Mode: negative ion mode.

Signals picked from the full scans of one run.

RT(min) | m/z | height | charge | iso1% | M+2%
16.25 | 947.689 | 1.9e1 | - | - | -
16.25 | 766.426 | 1.8e1 | - | - | -
16.25 | 920.691 | 1.5e1 | - | - | -
16.25 | 1022.770 | 1.5e1 | - | - | -
16.25 | 143.864 | 1.4e1 | - | - | -
16.25 | 166.834 | 1.1e1 | - | - | -
16.25 | 734.512 | 9.1e0 | - | - | -
16.26 | 872.651 | 4.1e1 | - | - | -
16.26 | 123.903 | 3.0e1 | - | - | -
16.26 | 1008.718 | 2.0e1 | - | - | -
16.26 | 999.552 | 1.9e1 | - | - | -
16.27 | 875.666 | 4.4e1 | - | - | -
16.27 | 933.676 | 3.3e1 | 1 | 70 | -
16.27 | 437.327 | 3.2e1 | - | - | -
16.27 | 543.437 | 3.2e1 | - | - | -
16.27 | 1024.582 | 2.4e1 | - | - | -
16.27 | 1016.557 | 1.5e1 | - | - | -
16.28 | 1013.561 | 4.3e1 | - | - | -
16.28 | 492.111 | 3.6e1 | - | - | -
16.28 | 125.924 | 2.8e1 | - | - | -
16.28 | 469.332 | 1.8e1 | - | - | -
16.28 | 223.799 | 1.6e1 | - | - | -
16.28 | 178.840 | 1.5e1 | - | - | -
16.29 | 770.405 | 1.3e1 | - | - | -
16.30 | 1030.538 | 3.2e1 | - | - | -
16.30 | 164.837 | 5.8e1 | - | - | -
16.30 | 144.923 | 2.5e1 | - | - | -
16.30 | 859.637 | 2.2e1 | - | - | -
16.30 | 743.455 | 1.6e1 | - | - | -
16.30 | 717.472 | 1.4e1 | - | - | -
16.31 | 497.348 | 2.1e1 | - | - | -
16.32 | 900.675 | 4.8e1 | - | - | -
16.32 | 759.591 | 1.9e1 | - | - | -
16.32 | 921.647 | 1.8e1 | - | - | -
16.33 | 1012.568 | 4.9e1 | - | - | -
16.33 | 1014.560 | 4.5e1 | - | - | -
16.33 | 1015.580 | 3.2e1 | - | - | -
16.33 | 158.847 | 1.8e1 | - | - | -
16.33 | 1054.569 | 1.7e1 | - | - | -
16.34 | 200.854 | 5.9e1 | - | - | -
16.34 | 931.677 | 5.1e1 | - | - | -
16.34 | 201.803 | 4.1e1 | - | - | -
16.34 | 1041.560 | 2.6e1 | - | - | -
16.34 | 803.555 | 2.5e1 | - | - | -
16.34 | 234.817 | 2.2e1 | - | - | -
16.34 | 141.867 | 2.0e1 | - | - | -
16.34 | 944.722 | 1.4e1 | - | - | -
16.34 | 1085.777 | 1.2e1 | - | - | -
16.35 | 913.670 | 3.6e1 | - | - | -
16.35 | 325.180 | 3.0e1 | - | - | -
16.35 | 406.266 | 4.9e1 | - | - | -
16.35 | 681.506 | 4.1e1 | - | - | -
16.35 | 641.451 | 3.9e1 | - | - | -
16.35 | 993.726 | 3.4e1 | - | - | -
16.35 | 153.869 | 2.9e1 | - | - | -
16.35 | 1084.751 | 2.5e1 | - | - | -
16.35 | 701.499 | 2.2e1 | - | - | -
16.35 | 1079.737 | 1.6e1 | - | - | -
16.35 | 1069.565 | 1.5e1 | - | - | -
16.36 | 699.508 | 5.5e1 | - | - | -
16.36 | 164.835 | 5.0e1 | - | - | -
16.36 | 466.349 | 3.2e1 | - | - | -
16.36 | 527.433 | 2.6e1 | - | - | -
16.37 | 832.614 | 2.3e1 | - | - | -
16.37 | 135.891 | 1.8e1 | - | - | -
16.37 | 606.181 | 1.6e1 | - | - | -
16.38 | 810.359 | 6.1e1 | - | - | -
16.38 | 847.621 | 4.0e1 | - | - | -
16.38 | 905.674 | 3.8e1 | - | - | -
16.38 | 492.104 | 3.6e1 | - | - | -
16.38 | 523.346 | 2.7e1 | - | - | -
16.38 | 755.504 | 2.5e1 | - | - | -
16.38 | 977.590 | 2.4e1 | - | - | -
16.38 | 630.395 | 1.7e1 | - | - | -
16.39 | 1027.580 | 6.9e1 | - | - | -
16.39 | 164.837 | 6.6e1 | - | - | -
16.39 | 437.331 | 4.9e1 | - | - | -
16.39 | 656.504 | 4.1e1 | - | - | -
16.39 | 101.930 | 3.4e1 | - | - | -
16.39 | 883.658 | 2.1e1 | - | - | -
16.39 | 743.457 | 2.0e1 | - | - | -
16.40 | 886.671 | 5.8e1 | - | - | -
16.40 | 727.497 | 4.8e1 | - | - | -
16.40 | 1005.692 | 4.7e1 | - | - | -
16.40 | 943.690 | 3.2e1 | - | - | -
16.41 | 925.674 | 3.0e1 | - | - | -
16.41 | 818.564 | 2.2e1 | - | - | -
16.41 | 713.171 | 2.2e1 | - | - | -
16.41 | 625.488 | 1.7e1 | - | - | -
16.41 | 221.839 | 5.2e1 | - | - | -
16.41 | 125.901 | 3.1e1 | - | - | -
16.41 | 927.692 | 2.5e1 | - | - | -
16.41 | 496.099 | 1.7e1 | - | - | -
16.41 | 249.143 | 1.4e1 | - | - | -
16.42 | 714.475 | 6.6e1 | - | - | -
16.42 | 1012.562 | 4.1e1 | - | - | -
16.42 | 698.500 | 4.1e1 | - | - | -
16.42 | 482.335 | 4.1e1 | - | - | -
16.42 | 671.517 | 3.4e1 | - | - | -
16.42 | 954.617 | 3.3e1 | - | - | -
16.42 | 1064.748 | 1.4e1 | - | - | -
16.43 | 802.603 | 1.5e1 | - | - | -
16.44 | 349.245 | 2.9e1 | - | - | -
16.44 | 959.650 | 2.9e1 | - | - | -
16.44 | 325.186 | 2.7e1 | - | - | -
16.44 | 700.513 | 2.6e1 | - | - | -
16.44 | 199.856 | 2.3e1 | - | - | -
16.44 | 955.602 | 1.9e1 | - | - | -
16.45 | 497.326 | 5.3e1 | - | - | -
16.45 | 595.230 | 3.0e1 | - | - | -
16.45 | 620.175 | 2.8e1 | - | - | -
16.45 | 543.428 | 2.3e1 | - | - | -
16.45 | 877.619 | 1.9e1 | - | - | -
16.46 | 886.683 | 5.8e1 | - | - | -
16.46 | 890.685 | 4.9e1 | - | - | -
16.46 | 641.456 | 4.4e1 | - | - | -
16.46 | 944.672 | 3.2e1 | - | - | -
16.46 | 201.808 | 3.0e1 | - | - | -
16.46 | 527.446 | 2.3e1 | - | - | -
16.46 | 234.821 | 2.2e1 | - | - | -
16.46 | 225.795 | 2.0e1 | - | - | -
16.46 | 172.832 | 1.8e1 | - | - | -
16.46 | 125.928 | 1.7e1 | - | - | -
16.46 | 670.506 | 5.2e1 | - | - | -
16.46 | 1006.688 | 4.5e1 | - | - | -
16.46 | 200.857 | 4.4e1 | - | - | -
16.46 | 935.660 | 4.3e1 | 1 | 71 | 69
16.46 | 550.469 | 2.1e1 | - | - | -
16.46 | 726.548 | 2.0e1 | - | - | -
16.46 | 576.436 | 1.9e1 | - | - | -
16.46 | 155.866 | 1.8e1 | - | - | -
16.47 | 1083.752 | 2.5e1 | - | - | -
16.47 | 924.669 | 2.3e1 | - | - | -
16.47 | 926.225 | 2.1e1 | - | - | -
16.47 | 223.799 | 2.0e1 | - | - | -
16.47 | 321.218 | 1.9e1 | - | - | -
16.47 | 984.637 | 1.7e1 | - | - | -
16.48 | 913.682 | 6.0e1 | - | - | -
16.48 | 715.479 | 3.8e1 | - | - | -
16.48 | 492.103 | 2.9e1 | - | - | -
16.48 | 713.175 | 2.7e1 | - | - | -
16.48 | 976.567 | 2.1e1 | - | - | -
16.49 | 1007.730 | 5.1e1 | - | - | -
16.49 | 918.681 | 5.1e1 | - | - | -
16.49 | 990.610 | 5.0e1 | - | - | -
16.49 | 437.343 | 4.3e1 | - | - | -
16.49 | 144.923 | 3.4e1 | - | - | -
16.49 | 797.584 | 1.8e1 | - | - | -
16.49 | 1030.545 | 1.8e1 | - | - | -
16.50 | 947.661 | 2.5e1 | - | - | -
16.50 | 806.598 | 2.1e1 | - | - | -
16.50 | 717.529 | 2.1e1 | - | - | -
16.51 | 890.703 | 4.4e1 | - | - | -
16.51 | 939.665 | 4.0e1 | - | - | -
16.51 | 780.635 | 3.4e1 | - | - | -
16.51 | 395.265 | 2.7e1 | - | - | -
16.52 | 861.615 | 3.2e1 | - | - | -
16.52 | 920.674 | 2.8e1 | - | - | -
16.52 | 897.681 | 2.4e1 | - | - | -
16.52 | 608.206 | 2.0e1 | - | - | -
16.52 | 511.366 | 1.9e1 | - | - | -
16.52 | 1084.761 | 2.5e1 | - | - | -
16.53 | 699.504 | 6.3e1 | - | - | -
16.53 | 641.469 | 3.4e1 | - | - | -
16.53 | 781.625 | 3.0e1 | - | - | -
16.53 | 938.670 | 1.8e1 | - | - | -
16.54 | 1028.542 | 5.1e1 | - | - | -
16.54 | 406.271 | 4.7e1 | - | - | -
16.54 | 810.360 | 3.1e1 | - | - | -
16.54 | 793.623 | 2.2e1 | - | - | -
16.54 | 120.995 | 2.1e1 | - | - | -
16.54 | 716.491 | 1.8e1 | - | - | -
16.55 | 656.507 | 5.2e1 | - | - | -
16.55 | 221.842 | 4.8e1 | - | - | -
16.55 | 1077.751 | 3.2e1 | - | - | -
16.55 | 550.463 | 1.8e1 | - | - | -
16.55 | 714.189 | 1.6e1 | - | - | -
16.56 | 714.490 | 4.9e1 | - | - | -
16.56 | 937.666 | 4.6e1 | - | - | -
16.56 | 932.697 | 3.9e1 | - | - | -
16.56 | 795.600 | 3.3e1 | - | - | -
16.56 | 779.423 | 1.1e1 | - | - | -
16.57 | 918.669 | 5.8e1 | - | - | -
16.57 | 1006.701 | 5.4e1 | - | - | -
16.57 | 135.893 | 2.2e1 | - | - | -
16.57 | 479.329 | 5.4e1 | - | - | -
16.57 | 437.337 | 5.1e1 | - | - | -
16.57 | 779.619 | 4.7e1 | 1 | 72 | -
16.57 | 932.679 | 4.3e1 | - | - | -
16.57 | 686.504 | 3.9e1 | - | - | -
16.57 | 1083.744 | 3.4e1 | - | - | -
16.57 | 847.620 | 3.4e1 | - | - | -
16.57 | 787.570 | 3.1e1 | - | - | -
16.57 | 798.602 | 2.1e1 | - | - | -
16.58 | 884.670 | 2.9e1 | - | - | -
16.58 | 178.840 | 2.5e1 | - | - | -
16.58 | 984.635 | 1.9e1 | - | - | -
16.58 | 176.841 | 1.4e1 | - | - | -
16.59 | 136.892 | 6.5e1 | - | - | -
16.59 | 945.683 | 3.9e1 | - | - | -
16.59 | 492.111 | 2.3e1 | - | - | -
16.60 | 817.598 | 5.1e1 | - | - | -
16.60 | 406.276 | 3.9e1 | - | - | -
16.60 | 912.686 | 3.7e1 | - | - | -
16.60 | 1030.546 | 1.8e1 | - | - | -
16.61 | 795.613 | 3.6e1 | - | - | -
16.61 | 200.857 | 3.3e1 | - | - | -
16.61 | 987.655 | 2.9e1 | - | - | -
16.61 | 201.812 | 2.6e1 | - | - | -
16.62 | 1007.737 | 5.3e1 | - | - | -
16.62 | 923.663 | 4.7e1 | - | - | -
16.62 | 846.608 | 4.3e1 | - | - | -
16.62 | 125.901 | 2.6e1 | - | - | -
16.63 | 990.576 | 4.2e1 | - | - | -
16.63 | 832.617 | 3.0e1 | - | - | -
16.63 | 1013.598 | 2.8e1 | - | - | -
16.63 | 883.666 | 4.8e1 | - | - | -
16.63 | 959.666 | 4.3e1 | - | - | -
16.63 | 844.622 | 2.4e1 | - | - | -
16.63 | 293.179 | 2.4e1 | - | - | -
16.63 | 792.609 | 1.9e1 | - | - | -
16.63 | 825.597 | 1.8e1 | - | - | -
16.63 | 642.462 | 1.6e1 | - | - | -
16.64 | 875.677 | 5.9e1 | - | - | -
16.64 | 496.322 | 5.4e1 | - | - | -
16.64 | 928.668 | 2.7e1 | - | - | -
16.64 | 153.867 | 2.7e1 | - | - | -
16.64 | 989.659 | 2.6e1 | - | - | -
16.64 | 1043.552 | 1.3e1 | - | - | -
16.65 | 113.926 | 3.6e1 | - | - | -
16.65 | 1050.741 | 3.3e1 | - | - | -
16.65 | 925.225 | 2.4e1 | - | - | -
16.66 | 905.698 | 4.4e1 | - | - | -
16.66 | 958.687 | 2.6e1 | - | - | -
16.66 | 713.183 | 2.4e1 | - | - | -
16.67 | 943.694 | 5.8e1 | - | - | -
16.67 | 859.622 | 5.3e1 | - | - | -
16.67 | 712.508 | 4.7e1 | - | - | -
16.67 | 686.496 | 4.7e1 | - | - | -
16.67 | 801.583 | 4.4e1 | - | - | -
16.67 | 897.652 | 4.0e1 | - | - | -
16.67 | 920.667 | 3.8e1 | - | - | -
16.68 | 1005.703 | 6.3e1 | - | - | -
16.68 | 1008.727 | 4.7e1 | - | - | -
16.68 | 780.640 | 4.5e1 | - | - | -
16.68 | 681.526 | 3.9e1 | - | - | -
16.68 | 577.440 | 1.7e1 | - | - | -
16.68 | 1021.715 | 6.2e1 | - | - | -
16.68 | 816.600 | 4.9e1 | - | - | -
16.68 | 695.501 | 4.3e1 | - | - | -
16.68 | 1037.743 | 3.0e1 | - | - | -
16.68 | 869.617 | 2.9e1 | - | - | -
16.68 | 951.656 | 2.8e1 | - | - | -
16.68 | 249.151 | 1.7e1 | - | - | -
16.69 | 933.687 | 5.8e1 | - | - | -
16.69 | 860.614 | 4.7e1 | - | - | -
16.69 | 453.321 | 4.4e1 | - | - | -
16.69 | 847.603 | 3.8e1 | - | - | -
16.69 | 136.866 | 3.7e1 | - | - | -
16.69 | 1028.594 | 3.4e1 | - | - | -
16.69 | 829.607 | 2.5e1 | - | - | -
16.69 | 881.665 | 2.0e1 | - | - | -
16.70 | 943.705 | 5.5e1 | - | - | -
16.70 | 945.694 | 5.4e1 | - | - | -
16.70 | 466.344 | 4.9e1 | - | - | -
16.70 | 923.671 | 4.6e1 | - | - | -
16.70 | 861.634 | 4.3e1 | - | - | -
16.70 | 936.663 | 3.8e1 | - | - | -
16.70 | 641.445 | 3.7e1 | - | - | -
16.70 | 759.598 | 2.9e1 | - | - | -
16.70 | 908.657 | 2.8e1 | - | - | -
16.70 | 813.628 | 2.0e1 | - | - | -
16.70 | 395.252 | 1.8e1 | - | - | -
16.70 | 771.575 | 1.8e1 | - | - | -
16.70 | 1040.559 | 1.4e1 | - | - | -
16.71 | 101.932 | 3.3e1 | - | - | -
16.71 | 223.804 | 2.3e1 | - | - | -
16.72 | 779.624 | 5.4e1 | - | - | -
16.72 | 1022.720 | 5.1e1 | 1 | 73 | -
16.72 | 747.597 | 4.4e1 | - | - | -
16.72 | 940.694 | 3.3e1 | - | - | -
16.72 | 833.615 | 3.0e1 | - | - | -
16.72 | 957.697 | 2.8e1 | - | - | -
16.72 | 777.568 | 2.4e1 | - | - | -
16.73 | 1021.734 | 6.4e1 | - | - | -
16.73 | 1077.762 | 5.7e1 | - | - | -
16.73 | 941.693 | 3.8e1 | - | - | -
16.73 | 843.630 | 3.7e1 | - | - | -
16.73 | 325.187 | 2.7e1 | - | - | -
16.73 | 928.660 | 2.3e1 | - | - | -
16.74 | 656.506 | 5.6e1 | - | - | -
16.74 | 781.619 | 5.1e1 | - | - | -
16.74 | 935.649 | 4.8e1 | - | - | -
16.74 | 1083.740 | 3.3e1 | - | - | -
16.74 | 423.327 | 6.6e1 | - | - | -
16.74 | 1079.754 | 3.7e1 | - | - | -
16.74 | 200.855 | 3.3e1 | - | - | -
16.74 | 1110.781 | 2.1e1 | - | - | -
16.74 | 956.665 | 1.8e1 | - | - | -
16.74 | 798.594 | 1.6e1 | - | - | -
16.74 | 1105.743 | 1.4e1 | - | - | -
16.75 | 934.669 | 3.2e1 | - | - | -
16.75 | 1111.758 | 1.6e1 | - | - | -
16.76 | 914.651 | 5.8e1 | - | - | -
16.76 | 779.632 | 4.5e1 | - | - | -
16.76 | 947.659 | 3.2e1 | - | - | -
16.76 | 715.507 | 3.1e1 | - | - | -
16.76 | 782.659 | 2.6e1 | - | - | -
16.76 | 707.579 | 1.7e1 | - | - | -
16.76 | 492.115 | 1.7e1 | - | - | -
16.77 | 693.527 | 4.8e1 | - | - | -
16.77 | 923.660 | 4.8e1 | - | - | -
16.77 | 219.844 | 3.2e1 | - | - | -
16.77 | 796.599 | 3.0e1 | - | - | -
16.77 | 1064.784 | 2.6e1 | - | - | -
16.77 | 765.606 | 2.4e1 | - | - | -
16.77 | 797.624 | 2.1e1 | - | - | -
16.78 | 817.587 | 6.1e1 | - | - | -
16.78 | 1003.637 | 2.7e1 | - | - | -
16.78 | 689.482 | 2.4e1 | - | - | -
16.78 | 837.627 | 2.2e1 | - | - | -
16.79 | 844.618 | 2.7e1 | - | - | -
16.79 | 245.157 | 2.5e1 | - | - | -
16.79 | 959.691 | 4.3e1 | - | - | -
16.79 | 922.629 | 2.6e1 | - | - | -
16.79 | 325.188 | 2.5e1 | - | - | -
16.79 | 965.686 | 1.8e1 | - | - | -
16.79 | 1002.598 | 1.7e1 | - | - | -
16.80 | 883.656 | 6.1e1 | - | - | -
16.80 | 890.691 | 6.1e1 | - | - | -
16.80 | 293.177 | 3.2e1 | - | - | -
16.80 | 748.596 | 2.4e1 | - | - | -
16.80 | 952.680 | 2.3e1 | - | - | -
16.81 | 937.659 | 4.3e1 | - | - | -
16.81 | 200.858 | 3.8e1 | - | - | -
16.81 | 687.473 | 2.5e1 | - | - | -
16.81 | 895.654 | 1.8e1 | - | - | -
16.82 | 1078.767 | 6.9e1 | - | - | -
16.82 | 923.652 | 6.5e1 | - | - | -
16.82 | 715.517 | 4.9e1 | - | - | -
16.82 | 1036.748 | 4.6e1 | - | - | -
16.82 | 568.439 | 4.6e1 | - | - | -
16.82 | 485.283 | 4.6e1 | - | - | -
16.82 | 795.602 | 4.3e1 | - | - | -
16.82 | 847.632 | 4.2e1 | - | - | -
16.82 | 1037.732 | 3.6e1 | - | - | -
16.82 | 612.417 | 3.5e1 | - | - | -
16.82 | 113.925 | 3.4e1 | - | - | -
16.82 | 804.600 | 2.6e1 | - | - | -
16.83 | 693.529 | 6.3e1 | - | - | -
16.83 | 921.657 | 5.4e1 | - | - | -
16.83 | 714.509 | 5.2e1 | - | - | -
16.83 | 833.624 | 4.7e1 | - | - | -
16.83 | 898.671 | 4.2e1 | - | - | -
16.83 | 729.528 | 3.5e1 | - | - | -
16.83 | 966.641 | 1.7e1 | - | - | -
16.83 | 137.894 | 1.5e1 | - | - | -
16.84 | 933.676 | 6.9e1 | - | - | -
16.84 | 1005.701 | 6.4e1 | - | - | -
16.84 | 816.596 | 5.9e1 | - | - | -
16.84 | 805.622 | 5.0e1 | - | - | -
16.84 | 1050.754 | 4.2e1 | 1 | 76 | -
16.84 | 953.672 | 3.4e1 | - | - | -
16.84 | 728.490 | 3.3e1 | - | - | -
16.84 | 741.518 | 2.9e1 | - | - | -
16.84 | 682.517 | 2.2e1 | - | - | -
16.84 | 701.509 | 5.7e1 | - | - | -
16.84 | 496.323 | 4.5e1 | - | - | -
16.84 | 797.610 | 4.1e1 | - | - | -
16.85 | 781.634 | 5.7e1 | - | - | -
16.85 | 574.436 | 5.7e1 | - | - | -
16.85 | 920.670 | 4.1e1 | - | - | -
16.85 | 907.646 | 4.0e1 | - | - | -
16.85 | 611.454 | 4.0e1 | - | - | -
16.85 | 793.614 | 3.5e1 | - | - | -
16.85 | 571.386 | 3.2e1 | - | - | -
16.85 | 844.625 | 3.1e1 | - | - | -
16.85 | 726.519 | 2.7e1 | - | - | -
16.85 | 325.181 | 2.7e1 | - | - | -
16.85 | 768.618 | 2.6e1 | - | - | -
16.85 | 1099.761 | 2.0e1 | - | - | -
16.85 | 494.113 | 2.0e1 | - | - | -
16.86 | 1063.758 | 4.8e1 | - | - | -
16.86 | 780.620 | 3.9e1 | - | - | -
16.86 | 922.646 | 3.4e1 | - | - | -
16.86 | 796.582 | 3.1e1 | - | - | -
16.86 | 759.590 | 3.0e1 | - | - | -
16.86 | 869.638 | 2.8e1 | 1 | 86 | -
16.86 | 219.848 | 2.3e1 | - | - | -
16.87 | 832.608 | 6.5e1 | - | - | -
16.87 | 1022.732 | 5.7e1 | - | - | -
16.87 | 667.507 | 4.2e1 | - | - | -
16.87 | 785.601 | 3.9e1 | - | - | -
16.87 | 995.742 | 3.9e1 | 1 | 42 | -
16.87 | 1109.762 | 3.8e1 | - | - | -
16.87 | 668.500 | 3.3e1 | - | - | -
16.87 | 609.505 | 1.7e1 | - | - | -
16.88 | 1008.720 | 4.8e1 | - | - | -
16.88 | 803.559 | 4.5e1 | - | - | -
16.88 | 934.686 | 4.2e1 | - | - | -
